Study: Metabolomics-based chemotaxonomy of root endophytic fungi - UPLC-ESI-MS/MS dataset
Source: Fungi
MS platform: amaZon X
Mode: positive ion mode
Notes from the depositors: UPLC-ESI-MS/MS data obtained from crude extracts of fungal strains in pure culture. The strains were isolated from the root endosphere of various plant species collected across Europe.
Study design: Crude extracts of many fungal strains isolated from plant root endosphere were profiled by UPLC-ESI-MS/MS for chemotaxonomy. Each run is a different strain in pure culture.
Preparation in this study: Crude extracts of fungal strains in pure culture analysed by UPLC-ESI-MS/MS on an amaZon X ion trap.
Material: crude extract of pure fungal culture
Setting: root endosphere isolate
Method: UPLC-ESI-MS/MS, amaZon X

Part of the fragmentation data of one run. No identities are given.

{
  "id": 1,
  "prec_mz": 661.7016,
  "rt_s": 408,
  "ions": [[617.290, 100], [618.263, 41], [643.314, 32], [644.255, 26], [571.351, 19], [599.258, 10], [514.227, 6], [601.270, 5], [619.291, 5], [625.361, 5], [633.276, 5], [615.429, 5], [548.158, 5], [655.428, 4], [275.866, 4], [520.273, 4], [616.241, 3], [645.273, 3], [589.328, 3]]
}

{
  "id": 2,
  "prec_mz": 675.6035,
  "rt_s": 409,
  "ions": [[631.347, 100], [657.355, 76], [632.237, 46], [585.297, 40], [658.332, 38], [266.866, 22], [629.448, 20], [613.276, 19], [659.318, 13], [528.151, 12], [603.258, 11], [648.322, 10], [639.435, 10], [645.408, 9], [586.212, 9], [657.902, 9], [558.167, 9], [541.153, 9], [500.122, 8], [416.078, 8], [562.132, 7], [633.283, 7], [471.018, 7], [657.620, 7], [523.154, 7], [336.147, 7], [614.233, 7], [490.084, 6], [381.991, 6], [639.151, 6], [414.925, 6], [630.295, 6], [492.193, 6], [559.397, 6], [576.397, 6], [402.022, 6]]
}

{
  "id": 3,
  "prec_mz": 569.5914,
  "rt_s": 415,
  "ions": [[509.195, 100], [510.143, 33], [353.062, 16], [509.436, 5], [511.210, 3]]
}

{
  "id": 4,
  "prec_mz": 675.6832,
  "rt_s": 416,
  "ions": [[631.299, 100], [657.341, 68], [632.303, 37], [658.320, 25], [585.250, 22], [629.329, 18], [647.356, 13], [613.297, 11], [586.329, 9], [633.253, 8], [528.214, 7], [639.278, 7], [648.357, 6], [534.296, 5], [630.356, 5], [614.314, 5], [603.408, 4], [415.059, 4], [490.152, 4], [611.304, 4], [587.319, 4], [640.403, 4], [544.182, 4], [659.341, 3], [500.193, 3]]
}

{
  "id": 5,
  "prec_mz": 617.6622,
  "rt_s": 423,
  "ions": [[421.034, 100], [321.998, 66], [393.064, 30], [422.018, 16], [209.050, 13], [368.034, 8], [515.265, 8], [420.501, 8], [322.865, 7], [181.079, 7], [599.224, 7], [323.124, 6], [409.072, 6], [597.831, 6], [311.967, 5], [295.994, 5], [208.814, 5], [312.258, 5], [405.004, 5], [529.053, 4], [392.053, 4], [412.115, 4], [185.142, 4], [303.991, 3], [410.103, 3], [408.753, 3], [537.147, 3], [296.281, 3], [489.806, 3]]
}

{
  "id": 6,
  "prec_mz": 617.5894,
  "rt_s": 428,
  "ions": [[321.988, 100], [421.038, 72], [393.057, 31], [209.008, 20], [322.967, 19], [422.108, 17], [409.098, 10], [392.748, 7], [420.109, 6], [504.261, 6], [294.021, 5], [181.077, 5], [394.139, 5], [421.476, 5], [295.982, 4], [460.986, 4], [410.087, 4], [197.033, 4], [392.459, 3]]
}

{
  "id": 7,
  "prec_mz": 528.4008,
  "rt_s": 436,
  "ions": [[510.165, 100], [492.143, 45], [511.161, 41], [494.067, 18], [508.093, 17], [451.092, 16], [390.139, 14], [495.096, 14], [482.024, 11], [490.053, 11], [401.095, 11], [237.033, 11], [493.219, 10], [491.148, 9], [235.936, 9], [508.991, 9], [200.991, 9], [452.012, 9], [490.326, 8], [414.064, 8], [481.179, 7], [480.705, 7], [435.937, 6], [452.149, 6], [236.063, 5], [391.147, 5], [456.970, 5], [468.307, 5], [372.035, 4], [341.990, 4], [512.053, 4], [368.960, 4], [348.835, 4], [468.022, 3], [505.459, 3], [467.022, 3]]
}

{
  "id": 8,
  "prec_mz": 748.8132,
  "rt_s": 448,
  "ions": [[384.149, 100], [386.060, 88], [384.992, 43], [633.990, 27], [632.929, 24], [387.243, 23], [570.334, 23], [746.345, 23], [729.411, 21], [485.866, 21], [371.929, 20], [592.086, 17], [730.964, 17], [436.999, 17], [683.335, 17], [368.028, 16], [333.866, 15], [694.907, 14], [477.990, 14], [617.335, 14], [626.210, 13], [717.240, 13], [404.053, 12], [421.959, 12], [646.072, 12], [271.870, 12], [730.147, 11], [504.960, 11], [728.485, 11], [649.085, 11], [366.022, 11], [359.772, 11], [363.945, 10], [632.085, 10], [689.149, 10], [598.991, 10]]
}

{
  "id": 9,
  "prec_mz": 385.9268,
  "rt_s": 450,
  "ions": [[271.964, 100], [232.922, 31], [272.998, 20], [173.991, 18], [295.897, 17], [366.960, 16], [367.241, 15], [304.995, 14], [326.053, 14], [368.679, 14], [266.960, 13], [300.240, 12], [342.834, 10], [369.057, 9], [310.865, 7], [372.240, 6], [287.052, 6], [263.021, 6], [322.115, 6], [317.021, 5], [367.990, 4], [186.958, 4]]
}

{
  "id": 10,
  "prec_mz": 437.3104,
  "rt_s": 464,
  "ions": [[302.890, 100], [228.880, 19], [407.022, 17], [400.936, 13], [309.960, 10], [312.960, 9], [272.865, 9], [303.951, 9], [258.865, 8], [419.432, 7], [207.897, 7], [419.084, 6], [247.990, 5], [285.959, 5], [323.115, 5], [185.178, 5], [157.116, 5], [375.865, 4], [194.051, 4], [229.895, 4], [417.957, 3]]
}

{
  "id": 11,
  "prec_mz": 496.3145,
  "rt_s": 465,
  "ions": [[478.191, 100], [476.052, 62], [477.059, 31], [479.185, 27], [476.154, 12], [235.964, 9], [353.891, 6], [236.978, 5], [191.970, 5], [354.903, 4], [236.240, 4], [418.336, 3], [469.272, 3]]
}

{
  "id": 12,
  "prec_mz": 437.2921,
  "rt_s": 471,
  "ions": [[264.897, 100], [410.803, 96], [326.897, 45], [175.990, 25], [216.084, 25], [282.896, 23], [238.958, 22], [267.145, 16], [302.957, 16], [419.173, 11], [258.799, 9]]
}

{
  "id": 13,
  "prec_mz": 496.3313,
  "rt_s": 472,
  "ions": [[478.233, 100], [476.005, 62], [477.200, 49], [335.976, 28], [479.144, 24], [396.090, 19], [333.959, 17], [409.079, 16], [458.991, 14], [235.991, 13], [386.959, 13], [245.115, 11], [451.210, 9], [458.271, 9], [336.899, 8], [324.991, 8], [374.990, 7], [373.272, 6], [420.772, 6], [381.965, 6], [228.116, 5], [381.678, 5], [222.865, 5], [362.960, 5], [191.927, 4], [246.209, 4], [236.927, 3], [249.052, 3]]
}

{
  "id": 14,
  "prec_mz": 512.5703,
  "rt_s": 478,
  "ions": [[494.161, 100], [495.182, 26], [236.044, 16], [496.102, 4], [396.049, 3], [372.143, 3]]
}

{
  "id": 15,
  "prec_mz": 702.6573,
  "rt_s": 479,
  "ions": [[541.199, 100], [441.033, 52], [542.145, 43], [442.117, 37], [658.148, 35], [682.425, 31], [683.302, 29], [552.897, 26], [243.942, 25], [369.897, 25], [244.110, 23], [523.062, 21], [685.372, 20], [684.409, 20], [366.053, 18], [279.971, 18], [436.959, 17], [684.057, 16], [522.116, 16], [514.929, 15], [423.085, 15], [507.990, 15], [443.148, 15], [589.147, 14], [289.836, 13], [606.209, 13], [453.116, 13], [533.584, 13], [682.995, 13], [352.119, 13], [251.147, 13], [685.147, 13], [261.870, 12], [592.178, 12], [450.897, 10], [573.127, 10]]
}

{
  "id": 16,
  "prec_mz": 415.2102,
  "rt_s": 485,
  "ions": [[119.026, 100], [294.910, 29], [132.974, 22], [397.014, 22], [246.981, 15], [117.081, 9], [276.995, 9], [120.086, 7], [119.882, 5], [258.869, 4], [259.902, 4], [234.974, 3], [150.940, 3]]
}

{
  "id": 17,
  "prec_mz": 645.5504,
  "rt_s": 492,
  "ions": [[509.169, 100], [510.169, 24], [353.000, 11], [353.995, 4]]
}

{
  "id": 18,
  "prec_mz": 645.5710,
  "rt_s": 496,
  "ions": [[509.191, 100], [510.223, 52], [503.140, 15], [624.587, 12], [352.953, 12], [471.019, 11], [302.116, 9], [482.073, 9], [427.147, 7], [608.054, 7], [258.865, 6], [431.022, 6], [275.928, 6], [317.867, 5], [398.111, 5], [628.137, 5], [539.178, 5], [458.115, 5], [399.308, 5], [493.116, 5], [603.545, 5], [336.991, 5], [507.150, 4], [625.211, 4], [599.149, 4], [415.992, 4], [349.084, 4], [428.242, 4], [617.304, 4], [564.209, 4], [598.178, 4], [399.053, 4], [601.087, 4], [440.897, 4], [372.928, 3], [627.056, 3]]
}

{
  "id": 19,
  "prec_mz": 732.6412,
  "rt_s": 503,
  "ions": [[318.194, 100], [282.086, 12], [715.319, 12], [533.277, 9], [713.338, 8], [712.405, 8], [319.260, 7], [714.371, 7], [664.303, 6], [675.991, 6], [672.866, 6], [481.272, 5], [714.155, 5], [701.399, 5], [613.107, 5], [666.426, 5], [705.209, 5], [594.286, 5], [686.349, 4], [413.990, 4], [651.333, 4], [696.492, 4], [617.316, 4], [593.085, 4], [238.960, 4], [549.628, 4], [661.959, 4], [437.068, 3], [590.116, 3], [202.022, 3], [586.940, 3], [631.835, 3], [290.991, 3]]
}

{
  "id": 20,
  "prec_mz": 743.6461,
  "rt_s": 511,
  "ions": [[713.294, 100], [569.151, 65], [725.343, 62], [726.297, 49], [539.028, 38], [714.343, 28], [551.015, 27], [714.140, 21], [683.316, 20], [513.142, 19], [723.331, 19], [541.070, 18], [575.252, 18], [620.224, 15], [482.926, 14], [553.143, 14], [680.274, 12], [394.864, 12], [712.965, 12], [521.084, 12], [678.323, 12], [280.834, 11], [539.141, 11], [566.182, 11], [570.135, 11], [525.022, 11], [510.001, 11], [265.803, 11], [659.866, 11], [468.068, 10], [670.272, 10], [542.986, 10], [522.053, 10], [714.541, 10], [607.391, 10], [393.924, 10]]
}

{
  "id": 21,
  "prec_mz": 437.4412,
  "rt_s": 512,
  "ions": [[302.964, 100], [303.928, 18], [365.959, 16], [318.928, 11], [168.942, 10], [325.023, 9], [258.741, 9], [332.865, 8], [304.959, 7], [341.116, 7], [407.834, 6], [306.959, 4], [259.024, 4], [320.053, 4], [376.959, 4], [418.843, 4], [418.992, 3], [352.866, 3]]
}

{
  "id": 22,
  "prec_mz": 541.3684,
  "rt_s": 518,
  "ions": [[261.976, 100], [234.009, 15], [262.983, 13], [523.118, 11], [362.032, 8], [522.765, 4]]
}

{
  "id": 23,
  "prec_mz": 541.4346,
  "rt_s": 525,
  "ions": [[262.012, 100], [409.016, 14], [417.908, 11], [522.224, 9], [523.183, 8], [517.930, 7], [351.022, 6], [361.866, 6], [373.084, 6], [263.011, 6], [470.991, 6], [496.201, 6], [390.054, 6], [240.898, 5], [233.936, 5], [295.052, 5], [417.179, 5], [301.835, 5], [506.023, 5], [309.084, 4], [452.030, 4], [149.053, 4], [292.897, 4], [409.172, 4], [373.991, 4], [482.905, 4], [381.053, 4], [391.117, 4], [457.054, 4], [495.397, 4], [379.984, 3], [367.178, 3], [464.022, 3], [524.167, 3], [310.002, 3], [326.972, 3]]
}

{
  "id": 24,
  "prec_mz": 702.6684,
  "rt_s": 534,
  "ions": [[684.333, 100], [640.308, 62], [685.260, 45], [683.424, 37], [682.298, 33], [658.482, 32], [489.072, 23], [682.765, 20], [457.093, 19], [639.363, 18], [681.773, 17], [529.337, 17], [359.897, 16], [593.710, 16], [602.793, 16], [590.085, 16], [552.939, 15], [383.071, 15], [315.772, 15], [685.486, 14], [639.884, 13], [263.053, 13], [582.711, 13], [506.928, 13], [447.147, 12], [666.362, 12], [456.853, 12], [656.254, 12], [538.003, 11], [440.959, 11], [622.710, 10], [321.991, 10], [469.898, 10], [576.089, 10], [638.247, 10], [294.084, 10]]
}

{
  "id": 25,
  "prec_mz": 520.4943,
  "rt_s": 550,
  "ions": [[502.205, 100], [183.939, 68], [503.236, 25], [500.943, 8], [306.949, 8], [310.303, 7], [282.897, 7], [348.987, 5], [314.819, 5], [364.960, 5], [431.046, 4], [472.960, 4], [356.053, 4], [326.147, 4], [484.965, 4], [497.178, 4], [300.022, 3], [316.022, 3], [395.084, 3]]
}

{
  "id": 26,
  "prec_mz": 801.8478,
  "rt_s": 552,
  "ions": [[784.310, 100], [785.272, 46], [717.308, 42], [244.036, 14], [718.317, 14], [783.384, 7], [262.029, 6], [541.068, 4], [781.330, 4], [442.996, 4], [523.066, 4], [777.616, 4], [716.340, 4], [766.242, 4], [705.085, 3]]
}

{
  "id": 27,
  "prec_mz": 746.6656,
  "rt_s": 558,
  "ions": [[585.179, 100], [513.049, 80], [485.040, 69], [384.009, 55], [645.270, 47], [324.019, 28], [402.025, 27], [486.096, 21], [586.188, 21], [646.270, 19], [384.984, 18], [514.086, 15], [266.010, 14], [545.129, 14], [412.934, 9], [402.982, 7], [283.995, 7], [546.130, 6], [251.948, 6], [688.242, 6], [647.237, 6], [529.044, 5], [487.114, 5], [587.136, 5], [563.162, 5], [324.932, 4], [557.194, 4], [467.016, 4], [726.275, 4], [503.169, 4], [728.315, 3], [428.943, 3]]
}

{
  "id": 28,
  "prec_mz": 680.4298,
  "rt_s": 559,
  "ions": [[567.227, 100], [568.199, 33], [556.119, 30], [557.092, 9], [595.286, 3], [581.221, 3]]
}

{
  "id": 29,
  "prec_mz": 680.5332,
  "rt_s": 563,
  "ions": [[567.222, 100], [595.241, 31], [568.226, 29], [556.098, 16], [581.218, 10], [596.378, 9], [565.234, 9], [660.277, 9], [557.093, 7], [662.218, 6], [661.292, 5]]
}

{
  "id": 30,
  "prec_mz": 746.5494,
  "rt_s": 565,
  "ions": [[485.058, 100], [645.250, 94], [383.997, 90], [585.123, 75], [727.316, 74], [513.079, 72], [726.211, 65], [338.008, 50], [728.289, 45], [702.437, 44], [545.135, 35], [376.965, 33], [514.033, 32], [729.089, 30], [251.938, 29], [701.228, 29], [402.068, 29], [708.897, 28], [570.223, 27], [586.227, 27], [296.180, 25], [697.327, 24], [730.236, 24], [686.086, 23], [699.941, 23], [413.069, 21], [698.017, 20], [685.242, 20], [486.087, 20], [370.880, 19], [451.243, 18], [690.210, 18], [314.272, 17], [658.928, 17], [402.991, 17], [302.959, 17]]
}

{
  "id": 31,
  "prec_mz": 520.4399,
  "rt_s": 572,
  "ions": [[433.072, 100], [417.145, 38], [434.070, 25], [418.154, 10], [461.079, 4]]
}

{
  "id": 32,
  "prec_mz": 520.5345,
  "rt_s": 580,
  "ions": [[433.057, 100], [434.086, 20], [461.051, 16], [417.073, 14], [418.124, 13], [502.198, 12], [478.966, 9], [354.157, 8], [370.023, 4], [488.303, 4], [488.742, 4], [318.939, 3], [430.981, 3]]
}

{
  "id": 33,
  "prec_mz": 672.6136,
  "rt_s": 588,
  "ions": [[654.308, 100], [655.330, 34], [214.040, 26], [228.023, 17], [441.083, 16], [459.009, 10], [427.083, 9], [458.661, 6], [459.889, 5], [653.728, 4], [442.080, 4], [327.938, 3], [652.445, 3], [200.126, 3]]
}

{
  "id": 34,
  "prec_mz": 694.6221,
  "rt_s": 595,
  "ions": [[581.248, 100], [579.266, 40], [582.203, 26], [556.090, 21], [366.011, 15], [692.316, 11], [580.273, 10], [574.163, 7], [557.075, 7], [336.034, 6], [609.315, 5], [449.047, 4], [367.103, 4], [479.183, 4], [674.228, 3]]
}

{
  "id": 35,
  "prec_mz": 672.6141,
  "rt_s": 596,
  "ions": [[654.341, 100], [652.352, 67], [655.294, 32], [653.339, 30], [214.030, 23], [228.050, 17], [457.060, 10], [656.295, 9], [626.260, 8], [610.342, 6], [441.073, 6], [427.129, 6], [185.981, 6], [459.021, 5], [605.136, 5], [417.047, 5], [569.082, 4], [661.303, 4], [547.065, 4], [442.990, 4], [459.719, 4], [445.074, 4], [210.144, 4], [557.196, 4], [637.264, 3], [559.151, 3], [379.933, 3], [200.087, 3]]
}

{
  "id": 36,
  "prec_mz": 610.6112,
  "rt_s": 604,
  "ions": [[498.254, 100], [480.247, 49], [499.252, 30], [481.180, 12]]
}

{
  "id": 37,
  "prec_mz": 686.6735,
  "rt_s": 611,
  "ions": [[668.364, 100], [669.344, 35], [227.995, 31], [441.087, 16], [473.044, 11], [572.949, 6], [328.032, 5], [209.995, 5], [442.201, 5], [474.089, 5], [440.830, 5], [459.807, 5], [229.011, 4], [214.079, 4], [555.214, 3], [572.272, 3], [199.973, 3]]
}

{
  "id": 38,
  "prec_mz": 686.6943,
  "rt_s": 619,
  "ions": [[668.351, 100], [228.053, 32], [666.397, 22], [684.408, 20], [441.102, 20], [669.334, 19], [473.066, 8], [667.331, 7], [210.018, 7], [214.060, 7], [200.050, 6], [555.266, 6], [670.327, 5], [667.780, 4], [229.110, 3], [558.167, 3], [359.003, 3]]
}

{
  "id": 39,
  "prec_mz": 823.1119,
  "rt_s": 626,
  "ions": [[661.277, 100], [384.018, 79], [400.003, 62], [764.344, 58], [663.273, 51], [645.250, 48], [561.218, 41], [662.262, 34], [765.305, 27], [385.029, 22], [545.144, 20], [563.235, 16], [562.154, 15], [402.039, 14], [265.991, 13], [802.397, 13], [646.276, 13], [401.053, 11], [591.221, 9], [803.369, 8], [794.368, 8], [282.010, 7], [804.342, 5], [603.246, 5], [766.331, 5], [736.315, 5], [402.971, 5], [795.375, 5], [619.156, 4], [266.980, 4], [546.141, 4], [283.966, 4], [599.156, 3]]
}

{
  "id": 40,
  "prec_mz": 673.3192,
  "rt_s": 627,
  "ions": [[655.237, 100], [348.044, 91], [656.236, 49], [628.247, 31], [439.133, 30], [505.173, 28], [645.164, 26], [638.146, 15], [627.155, 15], [654.336, 15], [653.376, 14], [512.113, 9], [610.254, 8], [440.098, 8], [373.940, 8], [637.236, 8], [657.259, 8], [377.183, 7], [349.051, 7], [629.267, 7], [267.003, 6], [355.921, 6], [214.103, 5], [523.156, 5], [494.922, 5], [646.226, 5], [248.980, 5], [406.997, 5], [654.708, 5], [611.238, 5], [279.146, 5], [357.892, 4], [265.981, 4], [639.012, 4], [556.266, 4], [315.951, 4]]
}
